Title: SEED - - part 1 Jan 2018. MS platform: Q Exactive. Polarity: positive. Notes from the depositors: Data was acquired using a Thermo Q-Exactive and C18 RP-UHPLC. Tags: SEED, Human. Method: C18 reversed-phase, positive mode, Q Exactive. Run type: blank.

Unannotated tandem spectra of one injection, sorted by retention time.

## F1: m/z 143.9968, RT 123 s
56.9652:16 62.9294:3 70.0128:13 79.0180:100 84.9597:78 88.0232:76 97.0077:5 97.0282:5 102.9702:21 120.0234:5 120.9807:10 121.9661:22 122.0192:38 134.0123:3

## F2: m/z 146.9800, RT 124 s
64.9275:15 69.0336:3 83.0492:3 84.9598:6 86.9554:3 88.9526:3 97.0077:5 105.9535:5 122.0191:17 123.0224:6 123.9643:100 124.0149:92 142.0255:14 146.9798:3

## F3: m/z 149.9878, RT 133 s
67.9352:30 68.9429:7 86.0063:11 87.0041:100 96.0093:14 105.0335:5 110.0202:6 113.9637:27 122.0194:8 126.9721:27 131.9743:17 140.9513:18 144.9827:19 146.9743:5

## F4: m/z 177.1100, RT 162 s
53.0744:5 67.9613:7 82.0520:6 88.0215:37 92.0495:7 113.9632:8 119.0489:12 136.0871:15 150.1034:10 153.9369:29 177.1138:100

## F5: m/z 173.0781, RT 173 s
57.0762:7 59.0608:9 78.0717:6 149.9401:17 161.0475:8 173.0784:100

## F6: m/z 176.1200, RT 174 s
127.8324:7 161.1821:7 173.0143:7 176.1183:100

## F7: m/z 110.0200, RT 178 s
69.0450:10 70.0653:2 72.9373:2 77.9987:6 83.0604:2 86.0064:2 87.0040:100 88.0042:11 90.9477:2 93.0446:5 96.0092:14 97.0093:7

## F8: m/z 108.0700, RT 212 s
68.0495:12 86.0065:13 108.0685:100

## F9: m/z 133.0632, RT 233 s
64.9277:9 66.9966:5 86.0966:42 89.0020:100 90.0007:8 98.0072:72 99.0060:17 100.0139:5 117.9594:21 118.9679:6 133.0635:9

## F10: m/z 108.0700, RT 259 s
66.0341:18 67.0419:17 68.0498:7 81.0576:6 93.0447:11 108.0682:100

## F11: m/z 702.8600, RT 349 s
90.9767:49 158.9642:57 226.9517:100 227.9547:2 294.9384:5 362.9264:17 430.9128:3

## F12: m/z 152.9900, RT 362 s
88.0042:100 89.0019:75 97.0095:54 98.0072:40 100.0141:18 101.0111:14 111.0201:16 111.9682:10 112.0178:14 115.9639:21 117.9593:13 133.9745:13 135.9700:9 138.9799:8

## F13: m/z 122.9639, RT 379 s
56.9652:30 61.0075:1 70.0127:18 79.0179:100 88.0230:30

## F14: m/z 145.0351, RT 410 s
56.9652:4 62.9294:5 84.9597:100 97.0075:7 99.0439:4 102.9702:27 103.9558:4 116.9719:2 118.9675:3 120.9808:14 121.9661:29 122.0192:79 126.9722:3 134.0122:2

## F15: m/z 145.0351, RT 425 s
56.9652:4 62.9295:2 84.9597:100 85.9631:2 97.0076:6 99.0440:5 102.9702:26 103.9560:2 118.9675:2 120.9808:15 121.9662:10 122.0191:85 126.9719:2 134.0121:2

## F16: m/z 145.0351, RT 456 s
56.9652:5 84.9597:100 85.9629:2 97.0075:6 98.0599:2 99.0440:4 102.9701:26 104.0085:2 120.9808:15 121.9660:5 122.0191:77 134.0119:2 138.9914:2 145.0351:2

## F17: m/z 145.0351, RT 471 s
56.9653:4 71.0494:2 84.9597:100 85.0284:2 85.9632:2 97.0075:7 99.0439:4 102.9702:27 104.0087:2 120.9807:15 121.9663:5 122.0191:81 134.0123:2 145.0353:2

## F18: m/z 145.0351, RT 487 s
56.9651:4 71.0495:2 84.9597:100 85.9629:2 86.9557:2 97.0076:8 98.0600:2 99.0440:5 102.9702:31 120.9808:15 121.9662:4 122.0191:88 134.0125:2 145.0352:2

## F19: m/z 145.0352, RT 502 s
56.9652:5 84.9598:100 85.9632:3 97.0076:8 98.0962:1 99.0441:4 102.9702:28 104.0083:1 116.0019:1 120.9808:17 121.9661:4 122.0192:85 134.0127:3 138.9913:2

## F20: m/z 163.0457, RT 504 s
80.9452:16 84.9598:40 98.9555:4 102.9701:9 105.0333:6 115.9699:3 116.9661:48 117.0545:2 120.9810:5 138.9856:6 139.9821:100 140.0298:15 140.9819:3 163.0458:8

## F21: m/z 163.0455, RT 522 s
80.9451:17 84.9597:43 98.9557:4 102.9702:11 105.0334:7 115.9701:3 116.9660:50 120.9808:6 138.9858:5 139.9820:100 140.0298:16 140.9828:5 143.9969:3 163.0456:8

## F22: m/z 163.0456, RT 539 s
80.9452:18 84.9597:39 98.9553:5 102.9702:11 105.0333:4 115.9699:3 116.9660:50 120.9806:5 138.9858:3 139.9821:100 140.0295:15 140.9814:5 143.9968:3 163.0456:7

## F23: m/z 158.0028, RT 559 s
55.9348:62 72.9374:13 88.9684:16 90.9476:18 97.0075:40 106.9918:34 107.9503:12 114.9714:9 125.0024:100 125.9608:22 128.9506:81 135.9453:37 146.9612:67 153.9557:30

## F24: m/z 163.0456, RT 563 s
80.9452:15 84.9598:36 98.9555:3 102.9702:9 105.0335:4 115.9700:3 116.9660:44 120.9808:6 134.0125:3 138.9862:4 139.9821:100 140.0297:13 140.9822:5 163.0462:8

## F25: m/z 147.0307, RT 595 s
56.9654:2 64.9278:2 69.0336:3 83.0491:3 84.9597:11 88.9525:12 97.0076:12 102.9697:3 122.0192:16 123.0225:5 123.9644:38 124.0148:100 142.0255:15

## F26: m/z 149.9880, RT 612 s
67.9352:35 68.9430:6 77.9989:6 86.0064:15 87.0041:100 96.0094:16 105.0334:7 110.0199:8 113.9636:24 122.0189:9 126.9720:32 131.9741:22 140.9514:19 144.9825:19

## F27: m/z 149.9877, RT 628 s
67.9351:12 77.9987:6 86.0065:14 87.0041:100 96.0093:14 105.0334:4 109.0761:6 110.0200:8 113.9636:30 126.9719:11 131.9743:19 133.0759:4 140.9510:7 144.9825:8

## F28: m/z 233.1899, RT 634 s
58.0416:4 73.0287:17 80.9482:5 130.9232:4 150.9362:4 168.9460:21 188.0920:8 213.0717:4 217.1587:8 233.1904:100

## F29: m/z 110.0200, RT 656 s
68.0499:1 69.0450:9 70.0654:4 72.9373:2 77.9989:4 86.0065:4 87.0041:100 88.0042:8 90.9477:3 93.0447:4 96.0093:15 97.0095:8

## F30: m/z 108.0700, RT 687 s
67.0296:13 67.0420:14 68.0499:24 108.0682:100

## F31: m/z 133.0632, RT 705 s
86.0964:39 88.0044:9 89.0019:100 90.0006:24 98.0072:79 99.0058:7 117.9594:24 123.9640:6 133.0630:7
